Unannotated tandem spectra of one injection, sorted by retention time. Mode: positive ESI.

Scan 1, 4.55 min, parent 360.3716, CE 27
(88.075 1) (106.086 1) (342.361 3) (360.372 100)

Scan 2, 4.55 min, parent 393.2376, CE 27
(95.085 6) (100.083 5) (163.870 5) (190.973 5) (348.289 8) (376.257 100)

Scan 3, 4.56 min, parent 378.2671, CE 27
(86.032 4) (89.059 9) (204.016 3) (378.267 100)

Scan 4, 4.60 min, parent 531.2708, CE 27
(119.085 100) (133.064 15) (133.100 6) (134.104 2) (263.126 3)

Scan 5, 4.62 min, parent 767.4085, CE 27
(111.900 14) (118.041 12) (135.014 14) (388.775 16) (407.340 20) (407.368 15) (518.092 14) (767.406 100)

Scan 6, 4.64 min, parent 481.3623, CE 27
(85.999 1) (121.889 1) (175.792 1) (221.134 1) (258.778 1) (269.866 1) (339.286 1) (340.290 11) (406.094 1) (406.846 2) (481.362 100)

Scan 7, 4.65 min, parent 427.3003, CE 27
(85.028 3) (86.031 1) (111.043 1) (224.042 1) (244.870 1) (291.282 1) (368.284 1) (427.300 100)

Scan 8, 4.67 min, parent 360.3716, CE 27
(88.075 1) (106.085 1) (342.361 3) (360.372 100)

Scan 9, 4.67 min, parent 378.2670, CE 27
(116.070 16) (137.835 7) (148.837 7) (178.950 7) (219.218 6) (262.305 7) (337.231 10) (378.267 100)

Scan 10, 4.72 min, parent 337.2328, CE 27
(173.500 1) (337.233 100)

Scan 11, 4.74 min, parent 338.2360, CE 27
(83.085 2) (95.085 1) (97.101 1) (109.100 2) (111.116 1) (135.116 1) (160.207 1) (163.147 1) (267.017 1) (303.302 1) (321.315 1) (338.236 100)

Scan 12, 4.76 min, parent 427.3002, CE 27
(85.028 4) (92.918 1) (146.032 1) (240.752 1) (303.712 1) (312.856 1) (427.300 100)

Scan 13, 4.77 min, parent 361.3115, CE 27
(84.995 94) (184.039 100) (350.732 91)

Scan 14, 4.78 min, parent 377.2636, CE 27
(89.059 10) (92.014 4) (100.901 5) (117.040 5) (133.085 10) (152.857 4) (265.754 5) (280.251 5) (299.331 6) (365.220 6) (377.263 100)

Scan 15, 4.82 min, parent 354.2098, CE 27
(87.044 23) (100.092 19) (103.075 100) (126.158 19) (150.051 18) (170.051 18) (238.115 21) (245.145 23) (248.804 20) (333.995 21) (336.325 49)

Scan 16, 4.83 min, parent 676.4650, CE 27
(267.121 80) (268.124 78) (269.126 37) (323.183 71) (324.186 100) (325.189 55) (380.248 10) (415.173 26) (416.175 66) (417.178 61) (433.182 16) (434.186 33) (435.189 32) (471.233 12) (472.238 45) (473.241 58) (490.250 13) (491.252 13) (527.296 6) (528.301 35) (529.303 85) (585.365 13)

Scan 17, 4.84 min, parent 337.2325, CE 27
(337.185 1) (337.232 100)

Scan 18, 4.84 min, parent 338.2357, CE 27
(81.069 1) (83.085 1) (95.085 1) (97.101 2) (109.101 1) (111.116 1) (121.101 1) (135.116 2) (247.241 1) (262.119 1) (302.019 1) (303.305 1) (338.236 100)

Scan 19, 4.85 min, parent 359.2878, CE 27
(88.075 32) (106.086 30) (341.358 100)

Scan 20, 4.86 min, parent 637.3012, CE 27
(337.022 7) (393.083 11) (469.115 8) (525.177 44) (581.239 100) (637.302 14)

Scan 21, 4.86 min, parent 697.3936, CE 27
(76.902 2) (99.861 2) (132.945 2) (145.016 2) (148.815 2) (148.824 2) (148.835 3) (148.847 4) (148.857 3) (148.878 2) (155.932 2) (168.059 2) (205.813 2) (220.933 3) (288.920 6) (496.827 2) (525.177 2) (581.239 12) (590.857 2) (637.301 6) (697.391 100)

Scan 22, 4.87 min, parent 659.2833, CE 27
(89.059 1) (133.085 1) (659.283 100)

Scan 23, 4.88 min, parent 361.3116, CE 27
(109.024 84) (160.882 100) (168.816 70) (181.100 83) (197.882 74) (270.139 97) (336.695 86) (339.753 77)

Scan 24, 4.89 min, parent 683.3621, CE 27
(134.114 4) (169.011 4) (175.103 5) (226.951 5) (328.832 5) (332.948 4) (406.347 4) (526.182 21) (547.355 5) (581.239 27) (582.242 100) (638.305 68) (653.980 4)

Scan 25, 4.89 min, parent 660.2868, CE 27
(133.085 1) (147.959 1) (158.996 1) (182.003 1) (185.113 1) (401.008 1) (406.495 1) (571.862 1) (647.377 1) (660.286 100)

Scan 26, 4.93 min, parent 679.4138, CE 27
(679.278 1) (679.304 1) (679.414 100) (679.551 1)

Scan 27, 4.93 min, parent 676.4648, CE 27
(267.121 87) (268.124 82) (269.127 40) (323.183 75) (324.186 100) (325.189 62) (380.248 8) (415.172 22) (416.176 64) (417.178 60) (433.182 11) (434.186 37) (435.189 37) (471.234 14) (472.238 45) (473.241 58) (490.248 11) (491.251 16) (527.298 8) (528.300 37) (529.303 91) (585.365 12)

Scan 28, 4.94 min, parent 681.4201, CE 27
(495.264 1) (496.266 2) (551.324 1) (552.328 2) (608.391 2) (664.454 1) (681.420 100)

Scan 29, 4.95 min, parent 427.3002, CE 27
(324.324 3) (427.300 100)

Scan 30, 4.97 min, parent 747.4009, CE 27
(679.413 100)

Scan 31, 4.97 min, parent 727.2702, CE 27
(90.976 4) (659.283 100)

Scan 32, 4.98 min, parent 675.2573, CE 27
(149.059 2) (219.173 4) (220.176 2) (267.121 97) (268.124 51) (323.183 100) (324.186 80) (379.245 5) (380.249 6) (415.172 46) (416.176 64) (433.183 26) (434.186 39) (471.235 28) (472.238 60) (489.245 7) (490.248 14) (527.297 24) (528.300 75) (546.312 3) (584.363 8) (640.425 5)

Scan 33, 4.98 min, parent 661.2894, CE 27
(77.966 1) (79.891 1) (112.047 1) (148.819 1) (148.830 1) (148.840 2) (148.851 2) (148.862 2) (276.150 1) (299.266 1) (306.850 2) (363.386 2) (363.412 1) (457.296 3) (661.289 100)

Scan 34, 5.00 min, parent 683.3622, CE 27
(184.072 16) (243.036 8) (281.722 7) (386.015 6) (406.494 13) (450.954 6) (462.996 7) (489.833 8) (525.179 9) (526.179 17) (564.608 7) (581.241 21) (582.243 100) (594.824 7) (638.303 77)

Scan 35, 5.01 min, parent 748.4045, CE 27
(679.413 3) (680.417 100)

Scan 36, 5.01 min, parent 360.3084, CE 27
(75.074 85) (78.075 78) (92.932 91) (106.086 98) (136.170 82) (147.131 81) (217.876 97) (247.013 96) (295.099 100) (340.122 88) (342.362 99)

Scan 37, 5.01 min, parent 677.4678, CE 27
(184.072 38) (267.121 63) (268.124 94) (269.126 59) (270.129 22) (323.182 38) (324.186 92) (325.189 100) (326.191 45) (415.172 21) (416.175 39) (417.179 67) (418.180 58) (434.188 19) (435.189 38) (436.191 18) (473.240 45) (474.245 64) (491.252 13) (492.254 14) (529.304 49) (530.306 82)

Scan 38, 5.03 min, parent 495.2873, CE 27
(427.300 100)

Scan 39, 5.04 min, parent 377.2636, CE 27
(88.893 7) (89.059 11) (140.092 8) (377.263 100)

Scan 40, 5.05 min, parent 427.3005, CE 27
(324.324 1) (427.300 100)

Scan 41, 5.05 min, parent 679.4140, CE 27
(679.277 1) (679.304 1) (679.414 100) (679.523 1) (679.551 1)

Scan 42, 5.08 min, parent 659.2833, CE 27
(89.059 1) (133.085 1) (659.283 100)

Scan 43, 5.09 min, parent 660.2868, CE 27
(89.059 1) (133.085 1) (153.984 1) (221.110 1) (243.071 1) (244.049 1) (660.286 100)

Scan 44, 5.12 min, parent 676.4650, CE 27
(184.072 100) (267.121 52) (268.124 51) (269.126 20) (323.183 36) (324.186 66) (325.189 31) (415.172 16) (416.176 37) (417.178 40) (433.183 5) (434.186 18) (435.189 19) (471.235 8) (472.238 21) (473.241 35) (490.249 9) (491.250 11) (527.202 5) (528.301 25) (529.304 45) (585.368 8)

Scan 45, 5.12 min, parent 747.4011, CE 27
(89.059 3) (133.085 3) (679.414 100)

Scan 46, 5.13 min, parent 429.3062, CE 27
(85.028 100) (86.031 19) (144.101 3) (268.270 4) (369.298 2) (370.301 19) (429.306 61)

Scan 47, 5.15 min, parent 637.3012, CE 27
(337.021 8) (393.084 11) (469.114 7) (525.177 47) (581.239 100) (637.301 15)

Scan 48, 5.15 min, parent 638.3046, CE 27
(337.021 5) (338.026 2) (393.084 6) (394.087 6) (470.118 7) (525.177 11) (526.180 37) (581.239 13) (582.242 100) (611.937 2) (621.307 4) (638.304 16)

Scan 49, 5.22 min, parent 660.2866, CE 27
(89.059 3) (93.038 1) (133.085 3) (148.825 2) (148.834 3) (148.844 5) (148.854 3) (148.862 2) (190.851 2) (202.183 2) (212.228 2) (296.876 2) (361.767 2) (413.803 1) (461.283 2) (542.351 2) (660.286 100)

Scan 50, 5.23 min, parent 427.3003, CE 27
(324.324 1) (427.300 100)

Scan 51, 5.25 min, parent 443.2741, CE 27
(79.885 5) (220.958 6) (287.754 6) (312.324 9) (354.371 16) (365.386 100) (366.371 16) (406.076 7) (408.417 12) (413.850 6) (425.444 15) (443.273 13)

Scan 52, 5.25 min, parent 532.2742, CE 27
(119.085 100) (120.088 39) (133.064 13) (134.067 6) (375.169 16) (431.231 13) (487.293 6)

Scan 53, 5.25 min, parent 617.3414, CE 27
(76.917 10) (94.917 9) (118.879 12) (194.198 13) (388.793 14) (409.147 15) (586.182 12) (617.340 100)

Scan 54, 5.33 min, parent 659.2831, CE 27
(81.037 1) (89.059 4) (90.062 1) (133.085 5) (177.110 1) (178.026 1) (328.832 9) (344.264 1) (516.211 1) (659.283 100)

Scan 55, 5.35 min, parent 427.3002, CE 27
(173.499 2) (324.324 1) (427.300 100)

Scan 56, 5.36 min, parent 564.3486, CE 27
(78.997 1) (89.059 1) (263.163 1) (407.095 1) (426.279 1) (434.286 2) (546.338 2) (564.348 100)

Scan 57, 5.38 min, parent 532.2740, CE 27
(119.085 100) (120.088 38) (133.064 14) (134.067 5) (148.836 4) (148.846 6) (148.857 3) (148.867 3) (195.002 5) (375.169 15) (431.232 18) (487.294 6) (520.109 2)

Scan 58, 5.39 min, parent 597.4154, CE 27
(81.069 100) (82.073 44) (85.028 32) (95.085 78) (107.085 74) (109.100 100) (119.084 69) (121.100 81) (123.116 57) (133.100 41) (161.131 47) (163.147 30) (257.226 32) (295.338 31) (340.307 40) (358.435 32) (373.129 29) (405.940 33) (405.980 34) (481.524 30) (490.396 31) (509.849 33)

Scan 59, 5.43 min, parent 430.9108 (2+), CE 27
(85.028 3) (90.976 30) (126.763 2) (158.963 70) (173.497 6) (200.200 4) (201.203 5) (202.206 3) (226.950 100) (256.234 4) (257.237 5) (294.876 3) (297.376 2) (311.292 9) (386.351 3) (402.344 2) (634.281 2)

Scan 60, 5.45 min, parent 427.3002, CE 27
(165.090 2) (173.500 2) (324.323 1) (427.300 100)

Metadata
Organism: Helicoverpa armigera
MS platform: Thermo Fusion Tribrid Orbitrap
Study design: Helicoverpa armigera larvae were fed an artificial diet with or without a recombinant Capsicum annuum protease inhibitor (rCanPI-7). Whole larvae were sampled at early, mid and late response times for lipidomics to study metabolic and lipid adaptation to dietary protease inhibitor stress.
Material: whole larvae
Treatment: artificial diet (control)
Time: mid response (12-24 h)
Method: positive mode
Medium: artificial diet
Study: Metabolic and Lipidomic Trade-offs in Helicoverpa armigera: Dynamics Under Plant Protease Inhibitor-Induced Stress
